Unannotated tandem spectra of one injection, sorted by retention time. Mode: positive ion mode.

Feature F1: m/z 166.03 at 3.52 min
m/z	120.32	103.43	77.64	121.32	91.53	105.40	107.39	79.64	93.53	131.21	104.43	51.85
I(rel)	100	35	30	13	12	12	6	6	4	3	2	2

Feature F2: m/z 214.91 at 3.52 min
m/z	116.34	72.73	70.73	86.62	102.44	55.84	56.83	130.25	56.84	90.53	82.63	117.34	69.74	170.00	60.80	57.83	84.62	147.17	199.90	171.01	196.91
I(rel)	100	92	56	41	24	16	11	6	5	5	5	5	5	5	5	4	4	4	3	3	2

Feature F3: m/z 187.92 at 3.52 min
m/z	84.62	70.73	171.02	61.75	56.83	118.32	91.53	169.01	187.94	72.73	184.93	101.50	144.16	167.02	77.64	90.52	89.54	116.32	165.05	154.08	143.16	108.28	112.38	116.33	123.18	129.11	140.15	142.15	169.99
I(rel)	100	88	62	58	44	40	37	34	29	25	24	23	22	22	20	19	18	18	17	16	16	15	15	15	14	12	9	9	9

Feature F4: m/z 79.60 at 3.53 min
m/z	64.71	77.64	79.60	79.64	63.71	61.75	47.85	79.57	51.85	62.75	66.18	65.67	50.84
I(rel)	100	57	37	34	32	13	10	10	9	8	8	7	6

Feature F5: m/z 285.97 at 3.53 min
m/z	70.73	186.96	72.73	96.52	55.84	196.95	71.72	210.36	94.52	86.62	187.96	71.64	98.44	121.32	140.10	150.09	115.36	111.36	147.10	175.03	122.32	158.99
I(rel)	100	81	39	7	6	5	5	5	4	4	4	4	3	3	3	3	3	3	3	3	2	2

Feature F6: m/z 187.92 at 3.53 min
m/z	84.62	116.34	118.32	171.02	143.15	117.34	61.75	116.32	70.73	74.69	56.83	141.62	51.88	90.43	115.34	170.01	65.27	169.01	86.62	129.28	187.94	163.90	168.01	147.17	183.93	142.15	159.04	183.97	158.07
I(rel)	100	49	39	36	27	24	22	22	21	20	18	16	14	14	14	14	13	12	12	12	11	11	10	10	9	7	7	7	7

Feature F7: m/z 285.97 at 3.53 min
m/z	186.96	70.73	72.73	169.07	187.96	71.72	194.94	55.85	86.62	136.19	130.18	80.62	130.27	191.90	98.48	99.42	139.19	241.90	84.59	121.32	237.13	131.21	94.51	191.95	187.17	146.12	184.99	212.90
I(rel)	100	100	60	14	13	6	6	5	5	4	4	4	4	4	3	3	3	3	3	3	3	3	2	2	2	2	2	2

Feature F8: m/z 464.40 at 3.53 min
m/z	72.73	216.85	244.82	74.69	84.58	188.93	174.99	127.28	148.11	246.87	166.04	82.62	86.62	186.96	56.83	73.72	61.75	129.24	101.47	202.89	269.90	171.00	145.16	110.39	214.88	126.25	134.18	258.84	262.84	104.42	181.96	68.73	163.99	228.88	142.17	172.97
I(rel)	100	65	41	36	31	28	28	27	25	21	19	17	16	15	15	14	12	11	10	10	10	9	8	8	8	8	8	8	8	7	6	6	5	5	5	5

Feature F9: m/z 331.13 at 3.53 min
m/z	120.32	166.03	103.43	121.32	167.03	93.53	149.10	79.64	91.53
I(rel)	100	48	16	6	5	3	3	2	2

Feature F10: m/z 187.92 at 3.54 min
m/z	70.73	84.62	86.62	61.75	74.69	69.74	118.32	143.15	116.32	117.34	88.55	171.01	187.94	104.42	108.40	51.84	91.53	96.52	56.83	129.12	142.15	147.17	143.14	145.11	155.12	130.12	153.14	145.99	167.03	130.11	154.08	144.12	183.98	155.07	109.89	187.89
I(rel)	100	77	73	62	46	41	40	39	33	33	28	27	26	25	23	23	22	22	22	20	18	18	17	17	15	14	14	14	14	12	12	12	12	11	7	6

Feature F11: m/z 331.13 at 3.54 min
m/z	120.32	166.03	103.43	121.32	167.03	93.53	79.64	149.10	77.64
I(rel)	100	54	15	7	4	3	3	2	2

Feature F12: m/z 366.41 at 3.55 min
m/z	110.39	70.73	228.91	83.61	93.51	208.88	156.08	234.87	120.32	166.01	252.87	202.94	71.72	250.89	111.39	81.61	330.16	84.58	136.20	171.00	348.27	181.98	229.90	188.94	189.99	56.83	84.60	86.62	132.26	167.03	84.62	236.84	208.37	169.03	182.95	222.91
I(rel)	100	40	33	18	15	12	11	9	9	9	8	7	6	6	6	6	6	5	5	4	4	4	4	4	4	3	3	3	3	3	3	3	3	3	3	2

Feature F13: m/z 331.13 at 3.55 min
m/z	120.32	166.03	103.43	121.32	167.03	149.10	79.64
I(rel)	100	80	12	7	7	3	2

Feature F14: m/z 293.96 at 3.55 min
m/z	120.32	147.13	130.22	103.43	84.58	121.32	84.62	165.06	131.21	166.03	69.71	55.85	110.35	147.10	93.53	110.39	166.00	246.85	82.62	87.61	122.31	180.95	249.90	95.47	155.09	199.99	232.87	152.08	173.94	159.06
I(rel)	100	35	30	17	11	7	7	6	5	5	5	4	3	3	3	3	3	3	3	3	3	3	3	2	2	2	2	2	2	2

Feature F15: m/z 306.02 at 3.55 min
m/z	173.04	86.62	60.79	130.25	152.17	218.90	70.73	181.95	74.69	76.63	87.61	174.04	175.05	84.62	105.40	77.64	84.58	112.42	117.33	144.16	150.13	272.83	116.34	148.09	173.94	106.40	170.94	128.23	200.93	201.93	256.83	286.96	202.87	218.78	173.85	226.87
I(rel)	100	54	25	11	10	7	6	6	6	6	6	6	6	5	5	5	5	5	5	5	5	5	5	5	5	4	4	4	4	4	4	4	3	3	2	2

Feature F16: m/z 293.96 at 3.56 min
m/z	120.32	147.13	103.43	130.22	84.58	121.32	91.53	135.16	112.36	152.09	259.84	105.41	276.89	86.62	101.46	165.05	97.45	118.32	77.64	87.61	179.96	215.92	84.62	110.39	166.98	225.84	166.03
I(rel)	100	47	28	28	12	10	7	7	6	5	5	4	4	4	4	3	3	3	3	3	3	3	3	3	3	3	2

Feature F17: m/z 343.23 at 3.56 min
m/z	70.73	243.87	147.13	120.32	130.22	169.07	72.73	244.88	196.91	311.46	196.95	57.83	71.72	116.31	185.03	84.58	99.50	112.34	197.95	228.93	244.60	55.85	84.62	86.62	170.06	325.02	244.86	177.90	229.90	71.09	214.92
I(rel)	100	93	25	23	19	17	16	12	11	11	10	9	9	8	8	6	6	6	6	6	5	5	4	4	4	4	4	4	3	3	3

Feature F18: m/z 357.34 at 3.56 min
m/z	70.73	84.62	120.32	183.02	228.91	166.04	129.28	155.09	130.22	147.17	182.98	103.43	84.58	357.34	225.91	147.13	210.93	229.90	127.28	72.72	165.09	130.26	119.32	71.71	138.20	86.62	65.74	357.38	322.13	143.16	113.38	169.07	357.35	340.15	207.94	226.82
I(rel)	100	48	44	25	20	20	19	19	18	15	13	12	12	10	10	8	8	8	7	6	6	5	5	5	5	5	5	5	5	4	4	4	4	4	4	4

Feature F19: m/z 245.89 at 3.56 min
m/z	121.32	166.03	120.32	72.72	141.19	167.03	84.58	103.43	104.43	87.57	86.62	131.21	70.73	143.20	98.44	113.40	211.87	79.64	185.98	158.08	69.74	180.94	162.03	144.14	45.90	186.96	150.10	175.02	156.10	176.02	183.96	199.95	161.04	182.98
I(rel)	100	82	74	64	52	48	47	40	34	33	29	22	21	21	18	17	17	16	15	15	14	13	12	9	9	8	8	8	7	7	7	6	5	5

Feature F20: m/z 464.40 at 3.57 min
m/z	72.73	216.85	246.87	175.00	74.69	244.82	84.58	148.11	186.96	188.93	55.84	202.89	88.54	70.73	82.62	171.00	129.24	101.46	86.62	247.88	214.88	127.28	217.85	56.83	269.91	102.44	145.13	120.32	198.89	73.72	126.25	262.84	212.86	189.93	287.95	232.84
I(rel)	100	67	49	31	26	24	23	20	14	14	10	10	8	8	8	7	7	7	6	6	6	6	6	5	5	5	5	5	4	4	4	4	4	4	3	3

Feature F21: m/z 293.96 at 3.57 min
m/z	120.32	147.13	130.22	103.43	84.58	121.32	112.35	86.62	91.53	70.73	152.08	84.62	75.65	241.82	119.17	194.94	165.06	258.85	211.83	85.58	102.44	128.25	225.87	55.81	188.95	196.95	135.16	148.13	235.89	184.90	293.96	276.90	123.90	248.87
I(rel)	100	53	28	21	20	12	12	9	7	6	6	5	5	5	5	5	4	4	4	4	4	4	4	4	4	3	3	3	3	3	3	3	2	2

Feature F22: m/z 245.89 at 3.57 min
m/z	120.32	166.03	121.32	103.43	84.58	141.19	86.62	72.73	110.34	130.22	167.03	186.96	158.09	118.34	183.96	104.43	211.87	69.74	60.79	180.94	70.69	85.57	142.21	169.04	156.10	149.10	145.14	175.02	45.90	155.12	210.89
I(rel)	100	78	77	43	39	38	38	37	35	27	21	20	19	18	18	17	17	16	15	15	14	13	13	13	9	9	8	7	6	6	6

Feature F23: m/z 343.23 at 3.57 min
m/z	70.73	243.87	72.72	147.13	226.86	120.32	84.58	71.72	86.62	170.07	148.13	244.88	130.22	69.74	117.32	203.83	103.43	208.88	243.91	184.02	133.20	121.32	136.23	84.60	110.39	115.36	145.14	184.90	199.98	166.03	243.89	156.08	167.01	343.23
I(rel)	100	84	67	28	17	16	16	16	15	13	13	12	12	11	8	8	8	7	7	7	7	7	7	6	6	6	6	5	5	5	4	4	4	3

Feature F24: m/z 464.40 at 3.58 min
m/z	72.73	216.85	246.87	148.11	74.69	244.82	174.99	171.00	186.96	84.58	188.93	129.24	56.83	127.27	269.90	217.85	88.54	166.03	202.89	102.44	262.84	214.88	82.62	153.09	129.28	142.17	316.05	74.65	126.25	55.84	247.87	260.84	134.19	86.62	189.94	104.42
I(rel)	100	77	35	24	23	17	16	14	13	12	12	10	10	9	8	8	8	7	7	6	6	6	6	5	5	5	5	5	4	4	4	4	4	4	4	4

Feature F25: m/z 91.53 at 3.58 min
m/z	91.53	65.75	63.74	59.27	50.85	64.74	62.75	68.67
I(rel)	100	38	16	7	6	6	5	4

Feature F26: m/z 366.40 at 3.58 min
m/z	110.39	70.73	228.91	234.87	83.61	330.15	166.03	156.08	157.08	157.13	166.01	229.91	132.26	348.27	111.39	120.32	86.62	93.51	206.92	95.50	81.61	84.59	75.68	181.98	366.41	148.12	230.91	366.37	150.09	235.87	312.06	151.08	202.90	218.79	71.72	84.62
I(rel)	100	40	24	14	14	12	11	11	11	9	8	7	7	6	5	5	5	5	4	4	4	4	4	4	4	4	4	3	3	3	3	3	3	3	3	3

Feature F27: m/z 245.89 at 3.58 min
m/z	121.32	120.32	166.04	84.58	86.62	141.19	70.73	87.57	167.03	103.43	72.73	186.96	110.34	183.96	211.87	56.83	118.34	149.10	104.43	175.02	98.44	143.20	70.69	158.08	199.89	187.96	178.99	152.01	187.92	145.14	148.12	143.17	166.01	184.99
I(rel)	100	78	74	68	56	47	35	33	33	32	29	28	25	21	21	19	18	18	16	16	14	14	13	12	10	9	8	7	6	6	6	6	6	6

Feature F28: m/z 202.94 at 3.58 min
m/z	184.93	86.62	202.89	132.26	70.73	77.64	130.24	87.61	133.25	54.83	185.92	157.13	185.93	138.24	140.21	166.90	183.95	141.06	133.19
I(rel)	100	97	36	34	25	24	14	13	12	11	9	9	9	8	8	7	7	5	4

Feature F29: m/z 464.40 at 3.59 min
m/z	72.73	216.85	246.87	148.11	74.69	188.93	84.58	244.82	175.00	269.90	171.00	134.19	166.03	186.96	127.28	56.83	214.88	61.75	316.04	73.72	82.62	202.89	217.85	102.44	55.84	129.24	130.22	120.32	149.11	126.25	88.54	287.95	247.88	262.84	251.81
I(rel)	100	66	26	23	21	15	14	12	12	9	9	8	8	8	7	6	6	6	5	5	4	4	4	4	3	3	3	3	3	3	2	2	2	2	2

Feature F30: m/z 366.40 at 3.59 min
m/z	110.39	70.73	228.90	83.61	166.01	234.87	111.39	86.62	120.32	233.87	82.61	138.18	330.15	156.08	166.03	202.94	56.83	181.98	93.51	93.53	157.08	71.72	115.37	102.44	111.37	66.73	136.19	252.87	235.87	310.99	183.02	210.86	157.13	182.99	188.85	250.89
I(rel)	100	42	34	27	18	13	12	11	11	9	9	8	8	8	7	7	7	6	6	5	5	5	4	4	4	4	4	4	4	4	3	3	3	3	3	3

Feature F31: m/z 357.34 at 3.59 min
m/z	70.73	84.62	120.32	147.13	147.17	183.02	86.62	228.91	84.58	166.03	72.72	182.98	129.28	357.34	103.43	243.91	130.22	155.09	110.39	68.73	210.93	55.85	72.74	57.83	71.72	184.02	225.86	56.83	225.91	245.92	321.14	167.06	271.92	174.91	183.98	211.93
I(rel)	100	63	62	48	38	32	32	30	27	22	22	21	19	19	19	16	11	11	9	9	8	8	8	7	7	7	7	7	6	6	5	5	5	5	4	4

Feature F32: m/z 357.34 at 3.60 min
m/z	70.73	84.62	166.03	120.32	183.02	147.17	129.28	130.26	147.13	228.91	72.73	84.58	182.98	357.34	127.28	86.62	71.72	85.58	243.91	208.91	101.50	93.53	130.22	357.37	167.03	210.93	110.39	120.29	149.10	197.84	184.03	329.15	184.02	165.09	254.83	148.12
I(rel)	100	58	44	33	33	18	17	17	15	15	14	14	12	10	8	8	7	7	7	7	6	6	5	5	5	4	4	4	4	4	3	3	3	3	3	3

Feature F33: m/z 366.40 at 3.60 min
m/z	110.39	228.91	70.73	86.62	83.61	120.32	156.08	252.87	93.51	166.01	166.04	111.39	234.86	132.26	202.94	250.89	81.61	330.16	57.81	84.59	56.83	121.31	157.08	138.18	229.90	366.40	128.29	348.27	71.72	79.64	172.00	160.89	162.07	164.00	183.93	201.93
I(rel)	100	36	33	21	17	13	11	11	11	11	11	10	10	9	8	7	7	6	5	5	5	5	5	5	4	4	4	4	4	4	3	3	3	3	3	3

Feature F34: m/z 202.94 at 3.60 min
m/z	86.62	184.93	202.88	70.73	132.26	155.07	128.23	104.39	93.51	115.34	174.99	167.00	82.62	119.30	184.84	82.58	185.94	131.23	156.70	158.05	130.21
I(rel)	100	47	27	23	19	9	8	8	7	7	7	7	6	5	5	5	5	4	4	4	4

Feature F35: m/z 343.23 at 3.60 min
m/z	243.87	70.73	147.13	86.62	72.73	166.03	130.22	196.95	133.21	130.23	185.03	142.17	166.01	87.57	180.94	69.74	209.91	226.85	185.98	343.24	120.32	246.94	147.07	121.32	171.38	244.87
I(rel)	100	89	56	33	29	18	16	13	11	10	10	10	9	8	8	8	7	6	5	5	5	5	5	4	4	4

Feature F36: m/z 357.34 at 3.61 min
m/z	84.62	70.73	72.73	120.32	147.17	166.04	183.02	228.91	182.98	243.91	147.13	210.92	93.53	259.91	129.28	107.39	130.25	155.09	86.62	84.59	127.28	103.43	229.91	357.34	184.01	78.61	245.92	96.48	129.29	149.10	210.89	238.81	79.64	225.91	175.02	183.99
I(rel)	100	95	44	34	31	29	27	26	21	18	18	10	10	9	9	8	8	8	8	7	7	7	6	6	5	5	5	5	5	5	5	5	5	5	4	4

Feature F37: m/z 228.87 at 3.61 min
m/z	70.73	86.62	84.62	210.93	120.32	71.72	87.61	192.97	83.61	154.08	112.38	59.81	97.49	57.83	225.91	99.50	141.19	84.58	164.03	186.82	85.57	127.25	169.03	167.05	145.99	192.93	181.01	176.05	140.10	150.12	147.17
I(rel)	100	57	32	27	23	19	18	16	16	16	15	13	13	12	12	12	12	11	11	11	10	10	10	9	9	9	8	6	6	6	5

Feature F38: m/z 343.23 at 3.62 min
m/z	70.73	243.87	147.13	86.62	244.88	84.58	210.92	167.87	139.19	67.73	105.39	343.24	120.32	169.06	197.95	84.62	189.88	110.34	148.13	72.72	245.88	77.61	170.06	130.22	273.85	178.80	196.95	133.21	229.86	129.28	198.89	244.91
I(rel)	100	67	48	40	24	19	18	15	15	14	13	13	12	12	12	12	12	11	11	11	11	10	10	10	10	9	9	9	8	7	6	5

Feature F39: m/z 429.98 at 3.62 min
m/z	70.73	157.09	60.79	120.32	184.96	166.03	72.72	86.62	202.91	244.86	332.11	216.85	130.22	132.20	81.60	186.96	350.21	101.46	317.04	190.92	136.20	229.82	127.28	104.42	164.63	221.78	267.85	429.99	84.58	213.97	217.76	116.34	195.71	210.89	156.08	214.92
I(rel)	100	52	35	31	28	23	17	15	12	11	11	10	10	9	9	9	9	8	8	8	8	8	7	7	7	7	7	7	6	6	6	6	6	6	6	6

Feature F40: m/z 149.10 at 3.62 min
m/z	103.43	93.53	77.64	79.64	131.21	121.30	105.41	51.85	91.53	105.43	104.43	120.32	85.49	107.39	95.49	80.63	149.15
I(rel)	100	55	49	42	16	12	10	10	9	9	9	8	8	7	6	5	3

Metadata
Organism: Pseudomonas aeruginosa
MS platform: timsTOF Pro
Study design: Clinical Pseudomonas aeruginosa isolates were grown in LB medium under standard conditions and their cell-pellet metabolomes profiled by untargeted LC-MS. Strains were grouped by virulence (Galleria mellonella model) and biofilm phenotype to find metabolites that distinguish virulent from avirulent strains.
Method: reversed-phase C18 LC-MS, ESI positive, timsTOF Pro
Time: grown to OD600 about 2
Material: bacterial cell pellet
Extract: methanol
Medium: LB medium
Strain: isolate MHH16050
Dataset: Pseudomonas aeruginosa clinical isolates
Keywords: Pseudomonas aeruginosa
